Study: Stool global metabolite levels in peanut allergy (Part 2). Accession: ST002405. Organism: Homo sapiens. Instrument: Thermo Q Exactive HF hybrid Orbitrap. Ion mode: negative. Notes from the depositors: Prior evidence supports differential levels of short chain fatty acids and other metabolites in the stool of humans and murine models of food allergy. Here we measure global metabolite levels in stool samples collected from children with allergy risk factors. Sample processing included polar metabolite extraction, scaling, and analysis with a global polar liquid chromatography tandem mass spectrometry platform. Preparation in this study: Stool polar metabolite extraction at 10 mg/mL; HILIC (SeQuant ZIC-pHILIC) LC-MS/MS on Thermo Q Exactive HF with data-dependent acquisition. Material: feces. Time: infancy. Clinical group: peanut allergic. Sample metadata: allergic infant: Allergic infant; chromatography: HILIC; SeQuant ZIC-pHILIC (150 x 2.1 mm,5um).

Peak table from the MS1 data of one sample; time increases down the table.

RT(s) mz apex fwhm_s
651 147.0292 6.8e4 6
651 89.0086 5.0e4 12
651 74.9897 4.3e4 32
651 230.0666 4.2e4 25
653 367.1050 1.6e5 35
653 217.1189 1.5e5 17
653 748.3364 7.9e4 20
653 115.0755 7.8e4 9
653 130.0503 7.6e4 8
653 149.0449 7.5e4 15
653 101.0600 7.0e4 20
653 303.1249 5.9e4 10
653 373.6643 4.8e4 13
653 366.1086 4.5e4 11
653 217.0295 4.4e4 15
653 281.0273 4.0e4 19
654 87.0441 2.1e5 24
654 87.0078 1.1e5 15
654 141.0162 8.7e4 22
654 117.0185 6.9e4 46
654 111.0191 5.6e4 24
654 135.0656 5.0e4 37
654 482.1995 5.0e4 10
654 390.1253 4.4e4 17
656 123.0606 2.8e5 12
656 232.0824 2.3e5 16
656 117.0549 1.1e5 26
656 154.0277 1.0e5 22
656 139.9839 5.0e4 12
656 479.1171 4.7e4 12
657 154.0958 1.5e5 17
657 309.1314 1.2e5 13
657 173.0450 1.1e5 7
657 490.2141 8.6e4 16
657 537.2051 7.9e4 15
657 89.0385 6.3e4 23
657 217.0572 5.7e4 16
657 74.0236 5.5e4 22
657 344.1453 4.9e4 20
658 96.9688 1.0e5 13
